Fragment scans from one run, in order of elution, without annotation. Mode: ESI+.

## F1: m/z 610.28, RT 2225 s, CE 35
174.21 (3), 192.19 (2), 195.10 (15), 224.29 (3), 236.17 (7), 365.27 (13), 366.36 (5), 368.17 (12), 369.30 (3), 380.19 (3), 397.27 (99), 398.37 (30), 434.18 (3), 436.09 (14), 437.22 (3), 448.17 (100), 449.21 (29), 577.29 (22), 578.39 (10), 591.29 (2), 592.29 (4)

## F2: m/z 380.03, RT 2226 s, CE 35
311.93 (100)

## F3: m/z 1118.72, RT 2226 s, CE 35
399.54 (8), 561.56 (45), 667.34 (24), 799.26 (15), 821.56 (70), 862.69 (20), 956.46 (35), 1084.75 (26), 1100.02 (100)

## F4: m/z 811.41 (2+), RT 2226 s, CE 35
308.20 (5), 421.31 (2), 439.11 (3), 456.14 (3), 538.26 (3), 666.13 (18), 667.00 (3), 679.81 (39), 680.51 (47), 722.68 (16), 723.45 (5), 727.91 (8), 736.33 (79), 736.99 (100), 737.93 (5), 780.57 (2), 788.19 (31), 789.07 (7), 793.16 (10), 794.13 (7), 801.44 (4), 802.05 (4), 994.46 (5), 995.46 (3), 1065.49 (10), 1066.50 (7), 1164.53 (24), 1165.58 (18), 1166.57 (5), 1221.53 (9), 1222.57 (9)

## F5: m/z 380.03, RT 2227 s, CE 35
311.98 (100)

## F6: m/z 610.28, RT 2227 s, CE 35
174.14 (3), 195.07 (14), 224.26 (2), 236.18 (8), 336.27 (3), 348.24 (2), 365.25 (9), 366.27 (5), 368.15 (11), 369.30 (3), 380.24 (2), 397.28 (100), 398.30 (24), 434.18 (3), 436.15 (14), 437.24 (3), 448.26 (96), 449.29 (25), 577.29 (19), 578.39 (10), 592.29 (3)

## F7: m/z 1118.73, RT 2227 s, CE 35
542.28 (8), 636.32 (34), 677.38 (9), 682.52 (18), 732.46 (27), 899.54 (81), 970.67 (28), 1022.85 (6), 1037.99 (22), 1089.27 (25), 1100.59 (100)

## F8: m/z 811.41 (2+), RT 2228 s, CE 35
308.22 (2), 456.31 (2), 666.13 (15), 679.84 (19), 680.47 (30), 722.66 (13), 723.50 (3), 727.78 (4), 728.53 (3), 736.62 (100), 737.47 (21), 787.77 (9), 788.56 (11), 793.14 (5), 794.13 (4), 801.73 (4), 994.35 (2), 1065.46 (6), 1066.52 (5), 1164.62 (14), 1165.59 (12), 1166.53 (3), 1221.58 (4), 1222.63 (6)

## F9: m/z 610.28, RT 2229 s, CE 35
174.21 (2), 192.11 (2), 195.07 (15), 224.15 (2), 236.13 (8), 336.27 (2), 348.27 (2), 365.22 (11), 366.22 (6), 368.23 (10), 369.28 (2), 397.23 (95), 398.22 (27), 434.15 (3), 436.21 (12), 437.25 (3), 448.22 (100), 449.23 (24), 577.27 (25), 578.39 (9), 591.19 (2), 592.20 (4)

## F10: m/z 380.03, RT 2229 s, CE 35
311.93 (100)

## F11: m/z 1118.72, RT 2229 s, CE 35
827.06 (70), 838.60 (91), 861.46 (100), 909.91 (21), 956.29 (19), 1008.59 (29), 1100.80 (37)

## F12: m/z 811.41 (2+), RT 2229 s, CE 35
308.25 (4), 439.07 (2), 456.24 (3), 626.33 (2), 665.90 (14), 666.72 (9), 671.57 (3), 679.76 (31), 680.46 (48), 681.50 (3), 722.68 (21), 723.45 (6), 727.71 (6), 728.56 (4), 736.43 (100), 737.05 (91), 737.94 (7), 779.66 (2), 788.12 (27), 788.93 (5), 793.25 (15), 794.10 (9), 801.78 (7), 802.45 (3), 994.38 (6), 995.49 (4), 1065.47 (10), 1066.59 (7), 1067.52 (3), 1164.56 (24), 1165.61 (19), 1166.71 (5), 1221.50 (8), 1222.50 (8), 1223.66 (2)

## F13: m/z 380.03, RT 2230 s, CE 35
311.91 (100)

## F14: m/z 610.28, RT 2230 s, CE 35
174.17 (2), 195.17 (15), 224.21 (2), 236.17 (7), 348.24 (2), 365.31 (12), 366.27 (4), 368.20 (9), 369.26 (3), 397.24 (98), 398.26 (27), 434.21 (2), 436.13 (13), 437.25 (3), 448.24 (100), 449.21 (24), 577.28 (25), 578.41 (8), 591.22 (2), 592.28 (3)

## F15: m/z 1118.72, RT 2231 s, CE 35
587.82 (35), 665.52 (36), 666.38 (13), 672.49 (12), 765.32 (80), 797.54 (71), 890.44 (50), 947.31 (100), 956.14 (65), 1054.69 (34), 1059.43 (19), 1074.59 (40), 1101.54 (15)

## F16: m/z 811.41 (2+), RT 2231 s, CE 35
666.17 (12), 680.12 (52), 680.89 (8), 681.50 (3), 722.42 (5), 723.09 (8), 727.78 (5), 736.62 (100), 737.44 (19), 788.22 (18), 789.17 (3), 793.26 (6), 794.13 (7), 801.50 (3), 802.20 (2), 994.33 (4), 995.44 (3), 1065.42 (7), 1066.50 (6), 1164.57 (13), 1165.59 (14), 1166.61 (3), 1221.59 (4), 1222.52 (5)

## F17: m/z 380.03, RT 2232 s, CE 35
311.92 (100)

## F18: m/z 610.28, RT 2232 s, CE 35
174.25 (3), 192.18 (2), 195.11 (14), 224.15 (2), 236.20 (7), 365.23 (13), 366.18 (4), 368.12 (11), 397.23 (100), 398.24 (27), 434.28 (2), 436.12 (15), 437.22 (3), 448.24 (96), 449.24 (26), 577.32 (26), 578.35 (10), 591.25 (3), 592.23 (4)

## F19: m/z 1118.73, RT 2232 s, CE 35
544.36 (31), 654.29 (9), 827.18 (23), 870.34 (13), 956.42 (100), 984.00 (71), 989.63 (17), 1024.67 (24), 1074.90 (30), 1100.49 (86)

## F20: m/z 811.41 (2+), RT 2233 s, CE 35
308.15 (2), 538.28 (2), 665.88 (5), 666.53 (8), 679.80 (23), 680.54 (28), 722.67 (13), 727.46 (2), 728.12 (2), 736.60 (100), 737.55 (13), 787.90 (9), 788.56 (12), 793.30 (6), 794.16 (3), 801.57 (3), 994.41 (3), 995.45 (2), 1065.46 (8), 1066.50 (4), 1164.56 (13), 1165.59 (9), 1166.56 (3), 1221.59 (6), 1222.59 (4)

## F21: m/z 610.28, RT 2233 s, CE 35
174.12 (2), 195.17 (15), 224.27 (2), 236.20 (6), 336.28 (2), 365.24 (9), 366.23 (6), 368.19 (10), 369.25 (3), 397.26 (100), 398.28 (33), 434.22 (3), 436.19 (12), 437.27 (4), 448.20 (95), 449.30 (32), 577.27 (22), 578.27 (11), 591.34 (2), 592.25 (3)

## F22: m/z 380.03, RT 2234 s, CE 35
311.93 (100)

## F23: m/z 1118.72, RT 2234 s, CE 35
339.35 (56), 345.08 (86), 598.49 (14), 648.90 (29), 663.41 (54), 666.44 (52), 691.28 (37), 794.32 (73), 826.20 (38), 862.21 (25), 891.00 (100), 909.64 (58), 938.46 (50), 959.53 (29), 1044.59 (52), 1082.26 (71), 1103.35 (37)

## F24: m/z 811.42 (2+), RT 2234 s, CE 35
308.26 (3), 439.15 (3), 456.20 (4), 666.15 (19), 667.06 (3), 671.51 (3), 679.77 (29), 680.44 (51), 681.59 (3), 722.66 (12), 723.50 (6), 728.11 (5), 736.30 (73), 737.03 (100), 788.17 (26), 788.99 (5), 793.06 (10), 794.04 (7), 801.74 (9), 994.31 (5), 995.40 (4), 1065.52 (10), 1066.50 (6), 1164.47 (25), 1165.51 (18), 1166.57 (5), 1221.53 (10), 1222.60 (7), 1223.66 (3), 1358.65 (2)

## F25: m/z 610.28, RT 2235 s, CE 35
174.10 (3), 195.10 (16), 196.20 (2), 224.23 (3), 236.16 (9), 348.24 (2), 365.18 (11), 366.25 (7), 368.15 (10), 369.25 (4), 380.24 (2), 397.18 (100), 398.23 (35), 413.41 (2), 434.26 (3), 436.19 (15), 437.32 (3), 448.22 (99), 449.30 (32), 577.28 (23), 578.30 (12), 592.31 (3)

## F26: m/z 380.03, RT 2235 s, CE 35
311.93 (100)

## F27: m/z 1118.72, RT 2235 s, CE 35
682.30 (12), 707.41 (36), 793.90 (8), 794.52 (23), 816.45 (49), 827.68 (40), 843.89 (37), 908.54 (35), 938.55 (16), 956.72 (40), 989.30 (11), 1005.75 (100), 1100.58 (56)

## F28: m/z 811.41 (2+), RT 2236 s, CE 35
308.28 (2), 666.11 (13), 667.01 (3), 680.11 (46), 681.01 (11), 722.31 (3), 723.04 (10), 727.75 (7), 736.64 (100), 737.50 (23), 788.14 (18), 789.06 (3), 793.18 (7), 794.07 (5), 801.84 (3), 994.43 (4), 995.55 (2), 1065.48 (5), 1066.49 (7), 1164.61 (13), 1165.57 (13), 1166.59 (4), 1221.60 (4), 1222.54 (4)

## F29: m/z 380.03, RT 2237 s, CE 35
311.96 (100)

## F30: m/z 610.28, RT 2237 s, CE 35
192.23 (2), 195.10 (15), 236.25 (7), 237.13 (2), 336.27 (3), 365.22 (11), 366.19 (4), 368.09 (12), 369.22 (3), 397.23 (100), 398.23 (26), 434.24 (4), 436.17 (13), 437.27 (3), 448.24 (88), 449.28 (26), 577.32 (22), 578.32 (10), 592.32 (2)

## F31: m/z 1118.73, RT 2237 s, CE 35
347.39 (36), 444.13 (24), 557.62 (8), 665.11 (21), 723.88 (25), 761.21 (12), 809.27 (30), 826.21 (9), 985.41 (100), 989.07 (51), 1109.15 (33)

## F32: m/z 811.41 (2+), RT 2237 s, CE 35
666.17 (12), 666.97 (3), 671.67 (2), 680.14 (48), 680.99 (10), 722.34 (3), 723.00 (11), 728.05 (6), 736.70 (100), 737.46 (25), 787.95 (9), 788.58 (15), 793.20 (5), 794.05 (6), 801.75 (3), 994.59 (3), 1065.57 (5), 1066.46 (4), 1067.49 (2), 1164.52 (13), 1165.61 (14), 1166.61 (5), 1221.54 (5), 1222.56 (5), 1223.66 (2)

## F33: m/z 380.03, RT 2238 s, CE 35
311.91 (100)

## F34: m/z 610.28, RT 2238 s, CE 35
174.15 (3), 195.06 (15), 224.16 (3), 236.13 (6), 348.19 (2), 365.24 (10), 366.28 (4), 368.14 (12), 369.28 (2), 397.24 (98), 398.25 (27), 434.26 (3), 436.15 (16), 437.25 (3), 448.22 (100), 449.21 (26), 577.30 (24), 578.31 (9), 591.33 (2), 592.19 (4)

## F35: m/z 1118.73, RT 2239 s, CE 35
528.01 (43), 827.55 (28), 956.15 (31), 1028.48 (31), 1029.73 (49), 1100.47 (100)

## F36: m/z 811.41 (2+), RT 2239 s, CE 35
308.24 (2), 456.26 (2), 665.88 (8), 666.62 (9), 680.11 (47), 680.96 (9), 722.36 (6), 723.08 (8), 727.76 (4), 728.50 (2), 736.60 (100), 737.46 (20), 788.11 (20), 789.08 (5), 792.81 (2), 793.58 (9), 801.79 (6), 994.41 (3), 995.50 (2), 1065.52 (7), 1066.51 (4), 1164.52 (17), 1165.61 (12), 1166.65 (3), 1221.63 (8), 1222.62 (5)

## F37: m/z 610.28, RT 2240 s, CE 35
174.12 (2), 195.23 (15), 224.15 (2), 236.18 (7), 365.28 (11), 366.29 (4), 368.19 (12), 380.30 (2), 397.26 (98), 398.26 (24), 434.23 (3), 436.12 (13), 437.28 (3), 448.23 (100), 449.24 (24), 577.31 (24), 578.40 (8), 591.39 (2), 592.26 (3)

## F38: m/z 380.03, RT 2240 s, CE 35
311.95 (100)

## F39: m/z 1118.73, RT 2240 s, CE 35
339.59 (37), 340.51 (23), 487.08 (43), 681.46 (100), 739.03 (24), 827.39 (61), 863.24 (17), 881.78 (31), 910.50 (51), 1091.66 (72)

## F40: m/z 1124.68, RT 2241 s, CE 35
864.47 (3), 994.61 (6), 995.56 (7), 1037.68 (2), 1038.70 (3), 1065.61 (71), 1066.63 (100), 1095.66 (2), 1096.63 (4), 1105.71 (15), 1106.66 (26)

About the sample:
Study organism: Brassica oleracea var. capitata
Instrument: LTQ-FT (Thermo Fisher Scientific)
Sample: organism: Brassica oleracea var. capitata; treatment: 0t compost; tissue: leaf
Study: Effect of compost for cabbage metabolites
